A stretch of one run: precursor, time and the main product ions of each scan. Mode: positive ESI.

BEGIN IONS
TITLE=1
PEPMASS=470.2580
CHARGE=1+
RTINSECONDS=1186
452.197 100
395.273 44
453.246 37
396.301 13
451.237 10
424.175 7
339.124 4
434.129 4
377.170 3
END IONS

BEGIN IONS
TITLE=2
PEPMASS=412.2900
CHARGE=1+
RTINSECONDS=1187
337.223 100
319.267 29
338.229 14
394.348 6
241.249 6
320.176 5
227.186 4
295.276 4
213.196 3
END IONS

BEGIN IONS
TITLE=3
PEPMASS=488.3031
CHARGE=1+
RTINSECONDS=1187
470.241 100
413.297 78
471.233 30
414.267 20
452.264 9
395.295 7
END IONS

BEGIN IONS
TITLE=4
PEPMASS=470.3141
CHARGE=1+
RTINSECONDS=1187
452.173 100
395.207 51
453.246 40
413.267 7
394.293 7
377.280 5
398.239 5
260.982 4
434.206 4
END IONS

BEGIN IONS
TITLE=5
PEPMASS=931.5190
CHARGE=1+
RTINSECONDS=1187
412.284 100
466.308 80
430.341 77
448.261 57
337.219 28
319.250 17
449.342 5
912.666 4
END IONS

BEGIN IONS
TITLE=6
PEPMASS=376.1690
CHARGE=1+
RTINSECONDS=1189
291.053 100
292.073 20
309.095 10
263.078 6
END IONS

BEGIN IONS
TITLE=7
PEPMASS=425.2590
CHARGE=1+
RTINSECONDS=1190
407.225 100
406.274 30
397.151 22
408.205 21
379.369 20
398.169 20
389.232 15
327.213 15
380.203 14
279.168 11
189.188 11
261.084 10
317.217 10
231.153 10
378.095 9
365.134 8
382.145 8
241.195 7
331.250 7
283.210 6
177.109 6
381.068 6
367.131 6
277.334 5
243.103 5
319.278 5
263.060 5
227.172 5
END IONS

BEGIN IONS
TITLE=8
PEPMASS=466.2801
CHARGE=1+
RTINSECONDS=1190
430.318 100
448.256 84
412.309 24
431.300 5
END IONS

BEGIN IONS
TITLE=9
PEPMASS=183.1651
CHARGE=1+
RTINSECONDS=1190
155.150 100
138.153 95
127.022 11
156.145 10
70.002 6
139.112 6
END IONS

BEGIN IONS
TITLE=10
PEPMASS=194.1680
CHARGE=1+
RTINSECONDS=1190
167.056 100
166.143 90
179.211 35
70.085 34
165.123 33
152.017 33
137.983 29
175.179 27
185.115 25
176.122 24
151.053 22
98.093 14
188.871 12
134.039 12
191.090 12
149.024 11
153.006 10
125.023 10
177.165 9
105.099 9
115.107 8
190.154 7
148.052 6
110.149 6
138.889 6
147.117 5
81.044 5
178.085 4
END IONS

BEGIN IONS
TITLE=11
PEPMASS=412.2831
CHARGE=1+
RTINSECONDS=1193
337.271 100
319.257 27
338.278 12
394.322 7
227.266 6
241.211 5
320.149 5
295.241 3
213.179 3
END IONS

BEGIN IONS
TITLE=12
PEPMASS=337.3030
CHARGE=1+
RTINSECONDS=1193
319.258 100
209.205 25
320.346 15
227.179 10
309.167 6
187.242 5
253.044 5
223.230 3
END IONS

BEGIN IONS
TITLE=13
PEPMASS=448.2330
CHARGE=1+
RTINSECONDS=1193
430.327 100
412.257 47
420.139 16
335.097 9
421.104 6
431.231 5
337.218 4
END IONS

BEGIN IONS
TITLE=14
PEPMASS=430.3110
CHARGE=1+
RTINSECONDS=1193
412.257 100
413.221 20
337.233 14
338.263 3
319.260 3
END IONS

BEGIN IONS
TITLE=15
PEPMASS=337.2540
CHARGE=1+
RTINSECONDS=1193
319.294 100
209.144 17
227.206 11
320.166 9
309.192 8
293.319 7
255.195 5
223.151 5
187.099 5
237.140 4
263.207 4
241.117 4
295.196 4
225.201 4
END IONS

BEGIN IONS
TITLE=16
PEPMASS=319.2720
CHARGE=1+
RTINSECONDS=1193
209.165 100
223.163 34
263.236 32
249.153 30
277.176 22
210.036 21
237.095 18
264.270 13
211.253 11
235.135 9
224.215 9
304.112 8
197.146 8
251.122 8
169.033 7
171.002 6
185.186 6
182.987 6
181.183 6
291.170 5
159.198 5
196.155 4
155.118 4
129.033 4
161.143 4
194.984 4
250.168 4
207.130 4
END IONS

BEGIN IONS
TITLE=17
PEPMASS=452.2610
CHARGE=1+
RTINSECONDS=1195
434.238 100
331.214 35
313.187 22
435.195 16
416.253 12
332.240 6
243.156 4
285.240 4
257.169 3
314.235 3
END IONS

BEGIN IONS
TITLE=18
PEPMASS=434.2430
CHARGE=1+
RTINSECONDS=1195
313.216 100
416.223 78
314.203 25
417.265 23
257.198 19
243.114 18
388.257 13
310.124 11
292.092 10
406.216 10
229.099 10
255.176 8
308.014 7
285.162 6
215.164 6
389.251 6
244.027 5
231.114 5
346.191 5
173.091 4
275.263 4
201.181 4
230.117 4
185.166 4
407.133 4
295.215 3
415.409 3
187.153 3
END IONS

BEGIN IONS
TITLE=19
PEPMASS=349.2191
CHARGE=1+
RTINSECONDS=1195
331.205 100
313.205 80
243.137 14
257.239 12
229.138 7
271.180 6
231.066 5
314.255 5
187.208 4
215.145 4
275.128 4
247.125 4
303.088 4
332.095 3
261.093 3
END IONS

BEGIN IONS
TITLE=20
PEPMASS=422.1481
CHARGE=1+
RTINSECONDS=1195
376.142 100
291.093 94
404.171 42
309.095 34
263.075 20
377.122 15
292.013 14
405.182 9
310.056 5
281.087 3
END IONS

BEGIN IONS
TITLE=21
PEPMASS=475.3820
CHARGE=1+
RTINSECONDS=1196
457.354 100
439.350 61
458.314 19
421.338 19
440.340 14
371.316 9
389.284 7
353.197 6
422.278 5
456.457 4
287.248 4
269.211 3
403.363 3
211.200 3
END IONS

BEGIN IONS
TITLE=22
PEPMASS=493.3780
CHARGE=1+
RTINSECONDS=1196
475.382 100
457.359 43
439.310 21
474.479 11
476.253 8
421.272 7
327.127 3
END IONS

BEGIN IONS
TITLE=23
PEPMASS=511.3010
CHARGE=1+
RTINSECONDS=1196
475.397 100
493.288 83
457.305 40
492.324 38
494.216 21
439.348 13
474.426 12
327.299 10
421.250 10
484.310 9
465.232 8
483.197 7
476.235 7
482.178 7
481.231 6
466.148 5
467.207 5
464.221 4
398.056 3
495.138 3
326.398 3
END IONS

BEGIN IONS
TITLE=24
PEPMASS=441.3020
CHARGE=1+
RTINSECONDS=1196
423.226 100
424.185 63
422.309 37
405.286 18
395.203 18
414.114 17
393.119 15
357.232 13
413.223 13
392.081 8
394.100 7
354.250 7
404.327 7
215.187 6
339.179 6
344.066 6
342.238 5
313.337 5
341.271 5
385.094 5
335.311 5
398.227 5
175.101 4
309.955 4
323.242 4
412.172 4
386.065 4
396.120 4
END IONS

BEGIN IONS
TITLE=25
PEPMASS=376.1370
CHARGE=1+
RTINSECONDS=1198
291.112 100
292.098 18
309.091 12
308.142 8
263.107 7
358.144 5
END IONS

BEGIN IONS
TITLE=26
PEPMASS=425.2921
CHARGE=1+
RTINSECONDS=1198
407.258 100
397.139 48
389.239 44
380.185 40
408.227 37
398.192 29
406.149 27
396.266 23
225.089 17
351.235 16
379.385 15
299.124 15
174.995 13
281.012 10
219.140 9
279.075 9
323.207 9
393.151 8
226.996 8
147.073 7
263.088 7
275.067 7
261.031 7
319.260 7
284.343 6
201.142 6
341.134 6
287.275 6
END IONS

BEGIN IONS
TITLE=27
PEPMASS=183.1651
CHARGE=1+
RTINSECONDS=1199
155.141 100
138.158 87
127.089 14
69.947 8
156.137 7
139.117 6
END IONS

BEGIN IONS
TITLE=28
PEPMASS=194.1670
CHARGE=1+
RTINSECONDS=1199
166.076 100
70.089 71
165.058 54
175.137 51
152.020 39
179.067 39
167.011 35
138.088 26
153.058 20
176.067 17
125.148 15
148.122 12
177.135 10
133.101 9
71.014 8
105.045 8
185.162 8
81.095 6
135.023 5
147.152 5
136.152 4
191.071 4
115.155 4
99.026 4
188.944 4
137.076 4
120.989 4
119.025 3
END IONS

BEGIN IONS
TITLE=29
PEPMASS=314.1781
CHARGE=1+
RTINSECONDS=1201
167.057 100
195.079 89
296.145 81
223.066 34
297.115 34
185.085 14
196.089 11
213.091 11
168.051 10
224.098 8
287.135 5
298.081 5
258.148 4
271.146 3
END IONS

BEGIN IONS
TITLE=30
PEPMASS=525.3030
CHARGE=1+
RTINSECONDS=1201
507.324 100
489.369 58
471.323 14
508.247 5
453.324 3
267.206 3
END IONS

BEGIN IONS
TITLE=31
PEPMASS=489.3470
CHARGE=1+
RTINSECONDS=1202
471.346 100
453.275 33
211.159 13
435.335 13
319.289 10
281.193 8
403.324 6
193.131 5
472.295 4
221.196 4
317.348 4
367.351 4
239.205 3
417.338 3
END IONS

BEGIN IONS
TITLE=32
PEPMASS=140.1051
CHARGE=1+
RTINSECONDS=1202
84.094 100
122.142 86
112.091 19
96.082 13
110.108 11
111.117 9
123.027 9
97.102 5
98.028 5
95.009 5
120.134 4
END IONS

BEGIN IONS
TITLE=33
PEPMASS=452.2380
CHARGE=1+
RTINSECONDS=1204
434.282 100
331.250 39
435.204 27
313.227 22
332.185 10
416.212 9
433.259 8
257.148 6
407.157 5
314.160 5
285.229 4
243.092 4
423.242 4
END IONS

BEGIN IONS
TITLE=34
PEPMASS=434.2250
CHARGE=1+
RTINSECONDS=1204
313.158 100
416.288 91
314.244 30
243.094 23
417.216 23
257.162 19
310.169 17
406.260 13
388.129 12
229.186 11
295.107 10
389.071 10
267.090 9
292.143 9
201.048 7
311.209 7
407.192 7
275.173 6
187.025 6
230.127 6
393.265 6
255.283 5
203.247 5
244.095 5
346.089 5
273.152 5
258.185 4
202.055 4
END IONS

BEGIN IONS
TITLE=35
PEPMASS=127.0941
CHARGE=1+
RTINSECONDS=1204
82.050 100
70.048 28
98.068 16
84.017 5
END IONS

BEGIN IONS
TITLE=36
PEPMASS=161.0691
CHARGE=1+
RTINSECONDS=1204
133.038 100
115.068 19
105.076 14
117.074 13
END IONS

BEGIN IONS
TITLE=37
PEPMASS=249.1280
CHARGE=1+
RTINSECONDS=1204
221.089 100
231.133 29
222.099 24
143.015 17
220.107 15
171.089 11
232.159 10
193.115 9
105.074 9
133.050 8
203.134 7
189.200 7
115.089 6
207.089 5
205.052 3
135.085 3
END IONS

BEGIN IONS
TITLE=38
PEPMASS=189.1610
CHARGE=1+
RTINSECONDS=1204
161.087 100
143.126 31
133.083 31
117.136 13
162.064 9
145.104 5
END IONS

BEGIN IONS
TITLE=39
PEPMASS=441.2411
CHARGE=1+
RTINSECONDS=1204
423.291 100
422.251 28
424.232 27
331.253 27
405.192 24
395.251 22
392.145 14
413.208 13
241.166 13
394.163 11
414.215 10
357.119 8
317.082 8
387.232 7
406.085 7
259.060 7
281.160 6
381.267 6
213.081 6
309.190 6
393.118 5
339.201 5
335.287 5
257.090 5
411.147 5
396.110 5
397.101 4
412.237 4
END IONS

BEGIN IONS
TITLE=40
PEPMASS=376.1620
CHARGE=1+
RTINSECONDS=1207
291.048 100
292.041 23
309.124 13
308.118 11
263.067 7
358.173 6
310.110 3
END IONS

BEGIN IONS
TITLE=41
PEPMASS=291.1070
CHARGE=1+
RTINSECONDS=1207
263.030 100
281.088 23
263.967 14
END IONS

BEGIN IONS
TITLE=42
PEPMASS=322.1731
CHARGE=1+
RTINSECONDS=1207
237.128 100
238.073 12
255.062 11
END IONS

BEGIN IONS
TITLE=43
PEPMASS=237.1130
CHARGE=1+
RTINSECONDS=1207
209.099 100
227.074 26
210.042 10
227.981 4
END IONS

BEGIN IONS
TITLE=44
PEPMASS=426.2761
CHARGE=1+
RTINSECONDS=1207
337.246 100
408.291 46
407.328 33
409.172 30
319.274 24
379.214 20
338.120 20
378.184 16
398.220 14
380.445 13
227.232 11
309.167 11
341.304 8
399.074 7
209.001 7
189.029 6
365.155 5
381.057 4
264.288 4
370.056 4
293.308 4
199.031 4
283.125 4
311.152 4
262.141 4
334.177 4
296.354 4
332.246 4
END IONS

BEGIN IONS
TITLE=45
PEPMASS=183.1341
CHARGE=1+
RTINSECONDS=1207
155.137 100
138.144 93
127.089 13
70.005 7
156.079 6
139.170 5
END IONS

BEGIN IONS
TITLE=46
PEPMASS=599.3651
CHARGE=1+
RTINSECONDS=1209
581.389 100
423.404 61
441.382 51
582.387 32
405.372 21
351.238 15
424.375 12
247.216 9
365.222 9
379.256 8
227.111 8
228.974 6
421.299 5
383.356 5
233.227 4
230.202 4
333.207 4
419.250 4
283.181 4
442.351 4
175.012 4
255.111 4
406.383 4
281.126 4
425.304 4
366.101 3
381.306 3
END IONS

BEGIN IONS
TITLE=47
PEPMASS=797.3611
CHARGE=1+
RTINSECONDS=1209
599.338 100
441.355 83
423.359 78
581.356 20
600.373 11
424.485 9
405.257 9
442.329 7
617.302 6
582.246 4
365.280 4
END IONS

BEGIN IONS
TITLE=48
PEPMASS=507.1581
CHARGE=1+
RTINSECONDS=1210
445.116 100
331.067 81
489.060 75
427.152 31
446.147 16
299.040 15
331.980 13
490.057 9
428.171 6
281.057 5
415.198 5
391.151 4
349.072 3
490.791 3
END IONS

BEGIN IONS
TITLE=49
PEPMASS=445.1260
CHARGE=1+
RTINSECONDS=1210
331.169 100
299.094 45
349.114 17
185.096 13
427.089 13
332.177 11
300.093 6
281.055 6
428.174 5
349.959 4
417.276 4
END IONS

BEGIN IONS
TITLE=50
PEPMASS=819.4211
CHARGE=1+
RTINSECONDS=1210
657.356 100
269.124 37
361.102 34
658.439 23
481.315 20
801.430 13
743.391 12
343.083 11
361.873 10
639.402 10
773.459 7
744.506 7
685.350 7
577.403 6
379.075 6
740.422 5
270.090 4
758.394 4
802.421 4
739.476 4
482.126 4
330.208 4
727.466 3
END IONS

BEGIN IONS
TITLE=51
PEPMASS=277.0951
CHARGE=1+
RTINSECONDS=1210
233.037 100
248.989 25
256.030 12
251.100 12
166.952 12
218.996 12
247.873 11
275.270 10
231.166 10
232.012 9
230.085 8
121.900 8
143.079 5
176.008 5
END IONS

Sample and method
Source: Trichophyton erinacei
Mass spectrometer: Orbitrap Fusion
Study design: Culture broth extracts of the dermatophyte Trichophyton erinacei type strain were profiled by LC-MS and molecular networking to detect beta-lactam antibiotics. A pure penicillin G standard was run for comparison.
Medium: Sabouraud dextrose broth
Strain: IMI 101051
Material: culture broth extract
Extract: HP-20 resin, acetone eluate
Title: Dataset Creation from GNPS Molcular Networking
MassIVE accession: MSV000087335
